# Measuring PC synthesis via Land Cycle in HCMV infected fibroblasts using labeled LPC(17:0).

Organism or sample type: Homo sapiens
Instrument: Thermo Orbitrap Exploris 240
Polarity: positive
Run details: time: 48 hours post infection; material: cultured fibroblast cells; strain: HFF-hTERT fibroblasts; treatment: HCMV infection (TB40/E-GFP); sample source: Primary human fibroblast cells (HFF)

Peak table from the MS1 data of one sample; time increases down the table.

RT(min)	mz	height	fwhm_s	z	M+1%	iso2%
3.00	346.1883	7.5e4	38	-	-	-
3.03	840.5678	6.8e4	13	1	42	-
3.04	282.2791	8.1e4	50	-	-	-
3.05	251.1431	5.7e4	17	-	-	-
3.06	486.2124	2.4e5	24	1	27	-
3.06	469.1858	9.4e4	23	-	-	-
3.07	796.5420	8.2e4	25	-	-	-
3.08	753.5193	6.0e4	10	1	40	-
3.13	259.1540	4.3e5	28	-	-	-
3.13	708.4897	1.5e5	32	1	46	-
3.14	752.5160	1.2e5	25	-	-	-
3.14	850.1207	5.9e4	9	-	-	-
3.15	1027.2267	3.0e5	28	1	55	23
3.15	664.4633	1.7e5	32	1	48	-
3.19	357.1472	6.0e4	40	-	-	-
3.20	362.2256	2.9e5	28	-	-	-
3.20	1025.2812	6.5e4	19	-	-	-
3.21	636.2078	5.2e5	33	1	39	-
3.21	462.3427	3.7e5	3	1	26	-
3.21	399.2508	1.6e5	30	-	-	-
3.21	448.3270	8.0e4	4	-	-	-
3.21	378.2488	7.1e4	26	-	-	-
3.21	260.1573	6.5e4	25	-	-	-
3.21	848.6308	5.8e4	28	-	-	-
3.22	621.4404	7.9e4	31	-	-	-
3.23	641.1631	1.3e5	31	1	42	11
3.25	620.4371	1.9e5	35	-	-	-
3.25	619.1808	6.2e4	26	-	-	-
3.26	576.4108	1.7e5	32	1	36	-
3.30	532.3845	1.4e5	33	-	-	-
3.30	1106.3653	6.1e4	6	-	-	-
3.35	488.3584	8.8e4	34	-	-	-
3.41	468.3085	1.0e5	55	-	-	-
3.45	371.1628	7.5e4	62	1	25	-
3.46	400.3059	6.5e4	32	-	-	-
3.50	444.3320	6.3e4	28	-	-	-
3.54	859.1463	1.1e5	45	-	-	-
3.54	769.1751	1.1e5	16	-	-	-
3.55	807.1324	1.6e5	43	1	47	-
3.56	870.2971	2.5e5	45	1	48	-
3.56	849.1174	1.0e5	21	-	-	-
3.57	770.1793	6.1e4	5	-	-	-
3.59	876.1358	8.0e4	22	1	59	-
3.59	921.1166	6.4e4	15	-	-	-
3.62	853.1289	7.6e4	42	-	-	-
3.63	356.2796	7.5e4	38	-	-	-
3.64	860.1495	5.9e4	38	-	-	-
3.75	1214.3132	2.6e5	33	-	-	-
3.78	1216.3196	7.7e4	31	1	47	-
3.97	1215.3167	1.6e5	37	-	-	-
3.97	495.3276	6.7e4	45	-	-	-
3.99	490.3372	7.2e4	4	-	-	-
3.99	505.3565	6.6e4	4	-	-	-
4.06	1219.2692	5.9e4	36	-	-	-
4.08	426.2181	1.1e5	20	-	-	-
4.10	494.3242	2.2e5	50	-	-	-
4.11	425.2147	3.8e5	22	-	-	-
4.11	590.4264	7.7e4	20	-	-	-
4.12	403.2328	5.0e5	25	1	26	-
4.12	329.1595	1.7e5	21	1	21	-
4.12	678.4785	6.0e4	14	-	-	-
4.14	504.3532	1.6e5	13	-	-	-
4.14	522.3190	9.0e4	21	-	-	-
4.15	1051.1881	8.3e4	25	-	-	-
4.15	546.4000	7.1e4	21	-	-	-
4.17	1045.1711	1.0e5	11	-	-	-
4.17	999.1743	9.5e4	16	-	-	-
4.18	1068.1786	9.3e4	20	1	46	-
4.18	520.3401	8.9e4	23	-	-	-
4.19	1062.3392	1.3e5	18	1	61	23
4.19	1041.1589	8.6e4	38	1	60	43
4.19	482.3242	7.8e4	28	-	-	-
4.19	1009.2633	5.9e4	12	2	75	-
4.20	503.2962	9.0e4	24	-	-	-
4.20	987.2504	6.9e4	13	2	100	-
4.20	385.2738	5.9e4	21	-	-	-
4.20	1046.1745	5.6e4	9	-	-	-
4.21	634.4525	6.5e4	22	-	-	-
4.23	361.2739	9.4e4	18	-	-	-
4.24	385.1785	9.5e4	25	-	-	-
4.26	526.2930	2.3e5	23	-	-	-
4.26	1000.1782	5.4e4	17	-	-	-
4.26	295.1903	5.2e4	13	-	-	-
4.27	279.2319	6.7e4	24	-	-	-
4.27	372.3473	5.2e4	11	-	-	-
4.28	829.2534	1.1e5	15	-	-	-
4.28	1254.3816	6.0e4	9	1	76	-
4.29	508.3397	7.5e4	23	-	-	-
4.29	1233.2009	6.7e4	11	-	-	-
4.30	1406.3557	2.2e5	14	1	88	38
4.30	688.5209	1.8e5	13	1	44	-
4.30	313.2737	1.4e5	28	-	-	-
4.30	524.2748	1.4e5	23	-	-	-
4.30	776.5732	7.7e4	13	-	-	-
4.31	828.2501	2.0e5	14	-	-	-
4.31	360.3625	1.7e5	22	-	-	-
4.31	732.5471	1.1e5	16	1	43	-
4.31	548.2749	9.2e4	20	-	-	-
4.31	402.3579	8.9e4	17	-	-	-
4.31	546.2567	7.8e4	18	-	-	-
4.31	527.2962	6.1e4	18	-	-	-
4.32	502.2929	3.6e5	23	-	-	-
4.32	372.1593	8.3e4	16	-	-	-
4.32	277.1798	7.0e4	65	-	-	-
4.32	485.2729	6.0e4	36	-	-	-
4.32	555.2913	5.8e4	16	-	-	-
4.33	644.4945	2.1e5	14	-	-	-
4.33	1237.2133	5.4e4	15	1	62	-
4.36	299.2581	7.5e4	20	-	-	-
4.36	1105.7873	5.6e4	4	2	74	-
4.36	296.2948	5.2e4	18	-	-	-
4.37	311.1794	1.9e5	19	1	31	-
4.37	274.0943	1.1e5	17	-	-	-
4.37	596.3352	8.4e4	18	-	-	-
4.37	601.4715	7.7e4	14	-	-	-
4.37	678.2547	7.3e4	14	1	46	-
4.37	548.3345	5.7e4	18	-	-	-
4.37	1083.2719	5.2e4	9	2	126	-
4.37	570.3553	5.1e4	22	-	-	-
4.40	273.0910	4.3e5	20	-	-	-
4.40	573.3382	6.9e4	19	-	-	-
4.40	576.2698	6.7e4	14	-	-	-
4.40	323.2558	6.5e4	21	-	-	-
4.41	600.4683	2.3e5	14	-	-	-
4.41	229.2355	1.3e5	21	-	-	-
4.41	557.4455	9.4e4	12	-	-	-
4.41	645.4980	7.4e4	13	-	-	-
4.41	221.1172	7.4e4	59	-	-	-
4.41	390.1702	6.4e4	14	-	-	-
4.42	282.9050	5.5e4	105	-	-	-
4.44	572.3348	1.9e5	20	-	-	-
4.44	513.4191	7.9e4	13	-	-	-
4.44	617.3846	6.5e4	11	2	67	-
4.44	639.3982	6.4e4	10	2	77	-
4.44	595.3732	5.3e4	9	2	116	-
4.45	530.2878	2.9e5	20	1	32	-
4.45	556.4419	2.7e5	13	-	-	-
4.45	554.2881	1.6e5	20	-	-	-
4.45	552.2697	1.2e5	20	1	40	-
4.45	337.1563	6.0e4	17	-	-	-
4.45	661.4108	5.4e4	8	-	-	-
4.46	416.2949	1.3e5	11	-	-	-
4.46	528.3089	1.2e5	20	-	-	-
4.46	346.3316	8.5e4	18	-	-	-
4.46	808.2164	7.8e4	9	2	80	-
4.46	446.4203	5.7e4	11	-	-	-
4.49	321.2401	7.7e4	39	-	-	-
4.49	389.2687	5.4e4	22	-	-	-
4.50	574.2517	7.8e4	21	-	-	-
4.50	1179.7942	6.2e4	4	-	-	-
4.50	551.3445	6.0e4	7	-	-	-
4.51	1598.3985	5.3e4	13	1	131	59
4.51	573.8601	5.3e4	10	-	-	-
4.52	468.3895	1.5e5	14	1	30	-
4.53	594.3768	1.5e5	18	-	-	-
4.53	424.3634	1.1e5	11	1	28	28
4.53	519.3251	7.0e4	15	-	-	-
4.53	598.3507	6.1e4	14	-	-	-
4.54	512.4157	2.4e5	13	-	-	-
4.54	546.3554	1.7e5	17	-	-	-
4.54	402.3943	1.5e5	18	-	-	-
4.54	580.3611	1.1e5	18	-	-	-
4.54	573.3583	8.5e4	8	-	-	-
4.54	285.2424	8.3e4	12	-	-	-
4.55	828.2501	3.2e5	11	-	-	-
4.55	833.2054	2.0e5	11	1	49	16
4.55	325.2350	9.1e4	14	-	-	-
4.55	548.2726	6.1e4	11	-	-	-
4.57	1363.3331	5.8e5	15	-	-	-
4.57	363.3106	7.3e4	12	-	-	-
4.58	1367.2849	2.5e5	14	1	88	37
4.58	518.3218	2.2e5	18	-	-	-
4.58	380.3371	7.3e4	11	-	-	-
4.58	281.2475	6.9e4	28	-	-	-
4.58	476.2751	6.7e4	16	-	-	-
4.58	578.4366	5.5e4	4	-	-	-
4.60	251.0468	6.9e4	18	-	-	-
4.60	491.3607	5.7e4	15	1	48	-
4.62	319.2843	1.2e5	12	1	23	-
4.62	341.3050	9.6e4	18	-	-	-
4.62	904.2370	7.1e4	9	2	81	-
4.63	608.3926	3.6e5	16	1	30	-
4.63	1364.3358	3.0e5	15	1	32	-
4.63	622.4083	2.9e5	18	1	36	-
4.63	524.3348	2.7e5	14	1	32	-
4.63	1554.3721	2.5e5	12	1	77	49
4.63	648.4238	2.5e5	26	1	35	-
4.63	343.2116	2.5e5	10	-	-	-
4.63	358.3680	2.3e5	15	1	25	-
4.63	241.0681	1.8e5	13	-	-	-
4.63	829.2533	1.8e5	11	1	34	-
4.63	544.3375	1.8e5	18	1	39	-
4.63	365.1935	1.7e5	11	-	-	-
4.63	339.2894	1.5e5	16	1	31	-
4.63	481.3120	1.1e5	15	-	-	-
4.63	606.3767	8.6e4	14	1	36	-
4.63	586.4525	7.3e4	19	-	-	-
4.63	556.3038	7.2e4	14	1	44	-
4.63	547.3586	6.5e4	16	-	-	-
4.63	746.5628	6.5e4	8	1	48	-
4.63	595.3802	6.1e4	6	-	-	-
4.63	505.3120	5.7e4	11	-	-	-
4.63	674.5050	5.4e4	18	-	-	-
4.65	444.3320	1.9e5	8	1	25	-
4.65	454.2929	1.1e5	17	1	28	-
4.65	574.3500	9.8e4	9	-	-	-
4.65	336.3261	9.4e4	14	-	-	-
4.65	702.5366	8.5e4	9	1	53	-
4.65	363.2891	7.1e4	14	-	-	-
4.65	908.5523	6.3e4	8	-	-	-
4.66	275.2580	7.2e4	13	-	-	-
4.67	584.3276	5.3e4	14	-	-	-
4.68	882.2242	5.7e4	11	2	109	-
4.69	480.3086	3.7e5	19	-	-	-
4.69	614.4839	1.6e5	12	-	-	-
4.69	658.5102	1.2e5	10	1	40	-
4.69	652.4187	8.6e4	13	-	-	-
4.70	504.3088	1.6e5	15	-	-	-
4.70	635.4114	6.5e4	21	-	-	-
4.70	213.0368	5.1e4	11	-	-	-
4.71	583.3244	1.8e5	12	-	-	-
4.71	621.3955	6.4e4	14	-	-	-
4.71	645.2987	5.7e4	13	1	35	-
4.72	242.2479	5.0e5	16	1	18	-
4.72	601.3350	8.4e4	13	-	-	-
4.73	623.3169	1.2e5	14	-	-	-
4.73	1025.2475	7.3e4	8	-	-	-
4.73	1000.2581	5.4e4	6	1	68	-
4.74	550.3506	3.7e5	13	1	32	-
4.74	636.4238	3.1e5	15	1	37	-
4.74	303.2319	2.4e5	14	1	30	-
4.74	570.4576	2.2e5	9	1	37	-
4.74	634.4080	2.1e5	17	-	-	-
4.74	1020.2919	2.1e5	8	1	58	-
4.74	620.3925	1.8e5	14	-	-	-
4.74	532.3035	1.1e5	12	-	-	-
4.74	312.3625	6.5e4	12	-	-	-
4.74	1213.3377	6.4e4	14	-	-	-
4.74	289.2526	6.1e4	13	-	-	-
4.74	431.3927	5.8e4	13	-	-	-
4.75	615.4873	5.4e4	13	-	-	-
4.78	527.4348	6.0e4	11	-	-	-
4.79	325.1587	6.3e4	9	-	-	-
4.79	530.3239	5.2e4	13	-	-	-
4.80	666.4345	9.8e4	13	1	49	-
4.80	1212.3344	9.7e4	13	-	-	-
4.80	372.2898	7.8e4	13	-	-	-
4.80	237.2213	5.4e4	13	-	-	-
4.80	314.3418	5.3e4	14	-	-	-
4.80	978.7467	5.3e4	9	-	-	-
4.81	526.4313	2.1e5	9	-	-	-
4.81	430.3892	2.0e5	13	-	-	-
4.81	508.3035	1.7e5	12	1	30	-
4.81	367.2843	1.0e5	11	-	-	-
4.82	400.3787	8.9e4	12	1	33	-
4.83	638.4032	7.6e4	9	1	45	-
4.84	646.4079	5.1e4	7	-	-	-
4.85	510.3554	2.2e5	12	-	-	-
4.85	482.4052	1.7e5	11	1	32	-
4.85	438.3789	1.2e5	11	1	22	-
4.85	526.3152	1.1e5	31	-	-	-
4.85	654.4345	8.7e4	21	-	-	-
4.85	350.2779	8.6e4	11	-	-	-
4.85	804.6047	7.8e4	7	-	-	-
4.87	678.4346	8.0e4	18	1	61	-
4.87	661.4923	5.9e4	11	1	43	-
4.88	344.3160	5.1e5	12	1	22	-
4.88	760.5789	1.5e5	8	1	44	-
4.88	328.2959	7.1e4	11	-	-	-
4.90	515.3868	5.5e5	12	1	29	7
4.90	280.2635	2.8e5	11	1	25	-
4.90	480.3450	9.6e4	13	1	34	-
4.90	511.3589	6.2e4	13	-	-	-
4.91	283.2631	3.8e5	13	1	22	-
4.91	662.4393	2.5e5	17	1	42	-
4.91	716.5522	2.2e5	7	1	49	14
4.91	660.4235	7.8e4	16	-	-	-
4.91	420.3321	7.3e4	9	-	-	-
4.91	548.3715	6.8e4	21	-	-	-
4.91	556.3974	5.2e4	11	-	-	-
4.92	482.3607	1.3e5	12	1	32	-
4.92	438.2980	1.1e5	12	1	25	-
4.93	355.2828	1.4e5	17	1	22	-
4.94	263.2369	1.5e5	18	-	-	-
4.94	394.3531	6.6e4	30	-	-	-
4.95	651.4427	5.2e5	15	1	24	-
4.95	672.5257	2.9e5	8	1	39	11
4.96	333.3000	8.0e4	28	-	-	-
4.96	477.2636	5.7e4	6	-	-	-
4.99	434.3393	5.3e4	16	-	-	-
5.01	628.4994	3.9e5	7	1	37	-
5.01	585.4766	2.0e5	6	-	-	-
5.01	287.2369	2.0e5	10	1	25	-
5.01	324.3261	9.7e4	9	-	-	-
5.01	870.2967	8.7e4	7	-	-	-
5.01	555.3979	5.9e4	3	-	-	-
5.01	694.5202	5.4e4	5	-	-	-
5.02	377.2663	2.7e5	9	1	24	-
5.02	508.3759	2.2e5	7	-	-	-
5.02	500.3944	2.0e5	14	1	34	-
5.02	381.2977	1.2e5	11	-	-	-
5.02	667.4789	1.1e5	6	2	56	-
5.02	560.5033	9.8e4	6	-	-	-
5.02	907.2604	7.4e4	12	-	-	-
5.02	382.4407	6.5e4	8	-	-	-
5.02	664.4191	5.4e4	9	-	-	-
5.03	645.4656	1.1e5	5	2	106	-
5.03	340.2160	7.5e4	9	-	-	-
5.03	372.3109	7.3e4	11	-	-	-
5.03	574.3865	7.2e4	8	-	-	-
5.03	271.2055	6.5e4	6	-	-	-
5.03	536.3710	6.4e4	9	-	-	-
5.03	820.4995	5.4e4	4	-	-	-
5.04	259.2419	5.7e5	9	-	-	-
5.04	584.4730	5.2e5	6	-	-	-
5.04	532.3396	1.8e5	6	1	32	-
5.04	260.2454	1.8e5	9	-	-	-
5.04	288.9219	1.6e5	142	-	-	-
5.04	623.4525	1.5e5	3	2	66	-
5.04	694.4655	1.5e5	7	1	60	-
5.04	314.3054	1.2e5	9	-	-	-
5.04	327.2294	1.2e5	9	-	-	-
5.04	674.4628	1.0e5	8	1	60	-
5.04	674.4391	9.7e4	11	-	-	-
5.04	906.2596	5.4e4	33	-	-	-
5.04	550.2175	5.3e4	12	-	-	-
5.05	540.4468	5.3e5	6	1	33	-
5.05	406.3679	2.4e5	7	-	-	-
5.05	533.5015	1.9e5	7	1	43	-
5.05	862.6455	1.2e5	3	-	-	-
5.05	357.3839	9.4e4	6	-	-	-
5.05	688.4542	7.0e4	4	-	-	-
5.05	214.2165	6.9e4	8	-	-	-
5.05	385.3788	6.6e4	3	-	-	-
5.05	492.3236	6.2e4	10	-	-	-
5.05	550.3513	6.1e4	8	-	-	-
5.05	396.3474	5.7e4	4	-	-	-
5.05	704.4489	5.7e4	11	-	-	-
5.05	509.3795	5.2e4	11	-	-	-
5.06	427.3893	1.1e5	7	1	35	-
5.06	506.3608	7.9e4	5	-	-	-
5.06	337.2737	6.8e4	12	-	-	-
5.08	654.3320	3.6e5	5	1	29	-
5.08	637.3050	3.2e5	6	1	40	-
5.08	374.3628	3.0e5	10	1	24	-
5.08	326.3054	2.6e5	9	-	-	-
5.08	738.4256	1.9e5	4	-	-	-
5.08	268.2635	1.3e5	20	-	-	-
5.08	539.5505	1.3e5	8	-	-	-
5.08	818.6195	1.3e5	5	1	53	-
5.08	601.4396	1.2e5	5	-	-	-
5.08	464.3134	1.1e5	16	-	-	-
5.08	630.4788	7.6e4	14	-	-	-
5.08	623.4111	7.5e4	14	-	-	-
5.09	579.4265	1.2e5	4	2	53	-
5.09	475.2971	1.1e5	10	-	-	-
5.09	497.4243	9.4e4	8	-	-	-
5.09	668.4497	7.7e4	8	-	-	-
5.10	336.3263	1.0e5	3	-	-	-
5.11	557.4131	6.7e4	6	-	-	-
5.12	496.4207	3.1e5	7	-	-	-
5.12	650.4993	6.1e4	6	-	-	-
5.12	327.3087	5.4e4	8	-	-	-
5.13	504.3059	4.9e5	8	1	24	-
5.13	546.3529	3.5e5	8	1	38	-
5.13	526.2881	2.5e5	8	1	29	-
5.13	774.5940	1.5e5	6	1	44	-
5.13	279.0935	5.7e4	13	-	-	-
5.13	614.3404	5.6e4	9	-	-	-
5.13	358.3316	5.3e4	12	-	-	-
5.13	527.3795	5.3e4	7	-	-	-
5.14	367.3320	8.2e4	14	-	-	-
5.14	828.6050	5.6e4	3	-	-	-
5.15	730.5676	2.0e5	5	1	50	-
5.15	557.9148	8.4e4	4	2	60	-
5.15	435.3679	5.4e4	5	-	-	-
5.16	354.2696	5.1e5	8	-	-	-
5.16	379.2626	2.3e5	8	-	-	-
5.16	452.3946	1.5e5	8	1	40	-
5.16	600.5196	1.3e5	13	1	46	-
5.16	341.2687	9.6e4	13	-	-	-
5.16	572.4883	9.5e4	11	-	-	-
5.16	692.4498	9.4e4	8	1	53	-
5.16	294.2791	8.8e4	8	-	-	-
5.16	682.4648	7.7e4	13	-	-	-
5.16	423.2697	7.4e4	7	-	-	-
5.16	420.3450	6.8e4	8	-	-	-
5.16	978.2447	6.1e4	6	-	-	-
5.16	508.3394	5.9e4	9	-	-	-
5.16	535.9018	5.2e4	4	-	-	-
5.17	535.3968	6.8e5	13	1	31	-
5.17	686.5415	2.4e5	6	1	47	-
5.17	239.2370	1.1e5	7	-	-	-
5.17	700.4545	7.1e4	21	-	-	-
5.17	606.4730	6.9e4	5	-	-	-
5.17	513.3870	6.0e4	4	-	-	-
5.17	398.3348	5.6e4	15	-	-	-
5.18	537.5353	1.2e5	5	1	31	-
5.18	340.3937	6.6e4	6	-	-	-
5.18	432.4049	6.5e4	7	-	-	-
